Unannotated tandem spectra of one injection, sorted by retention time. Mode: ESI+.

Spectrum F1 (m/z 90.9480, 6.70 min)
mz | 55.9346 | 57.9350 | 58.9429 | 72.9374 | 84.9636 | 90.9480
intensity | 15 | 10 | 5 | 100 | 5 | 80

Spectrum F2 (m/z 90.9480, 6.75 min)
mz | 55.9346 | 57.9350 | 72.9373 | 90.9479
intensity | 10 | 8 | 100 | 72

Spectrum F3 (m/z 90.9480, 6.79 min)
mz | 55.9347 | 56.0645 | 57.9350 | 65.9372 | 72.9374 | 90.9480
intensity | 17 | 6 | 6 | 6 | 100 | 80

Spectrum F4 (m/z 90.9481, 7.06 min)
mz | 55.9347 | 57.9351 | 72.9374 | 90.9480
intensity | 18 | 7 | 100 | 79

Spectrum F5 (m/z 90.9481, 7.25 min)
mz | 55.9346 | 72.9374 | 80.0754 | 90.9480
intensity | 23 | 100 | 6 | 81

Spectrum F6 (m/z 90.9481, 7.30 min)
mz | 54.9913 | 55.9346 | 57.9350 | 72.9374 | 90.9479
intensity | 5 | 17 | 14 | 100 | 82

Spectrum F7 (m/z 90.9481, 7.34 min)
mz | 55.9347 | 57.9351 | 59.0730 | 72.9374 | 78.0966 | 90.9480
intensity | 17 | 11 | 5 | 100 | 5 | 76

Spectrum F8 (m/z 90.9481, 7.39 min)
mz | 55.9346 | 57.9351 | 72.9374 | 88.8614 | 90.9479
intensity | 11 | 8 | 100 | 5 | 92

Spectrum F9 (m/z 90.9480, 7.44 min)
mz | 53.8925 | 55.9345 | 72.9373 | 90.9479
intensity | 5 | 17 | 100 | 77

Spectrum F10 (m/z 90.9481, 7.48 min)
mz | 55.9347 | 58.9430 | 67.9142 | 72.9374 | 90.9480
intensity | 13 | 6 | 4 | 100 | 77

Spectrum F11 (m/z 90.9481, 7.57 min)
mz | 55.9191 | 55.9346 | 57.9351 | 72.9374 | 74.0318 | 90.9479
intensity | 5 | 16 | 12 | 100 | 6 | 92

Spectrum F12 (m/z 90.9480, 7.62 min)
mz | 55.9346 | 72.9374 | 73.9870 | 75.0241 | 90.9479
intensity | 16 | 100 | 5 | 6 | 79

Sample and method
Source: Mus musculus
Instrument: Orbitrap ID-X
Study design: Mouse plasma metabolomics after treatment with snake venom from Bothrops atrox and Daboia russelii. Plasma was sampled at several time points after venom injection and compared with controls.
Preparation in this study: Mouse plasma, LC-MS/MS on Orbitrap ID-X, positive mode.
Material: plasma
Treatment: Bothrops atrox venom
Method: positive mode, Orbitrap ID-X
Time: 3 h
Data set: Snake Metabolomics bothrops Daboia
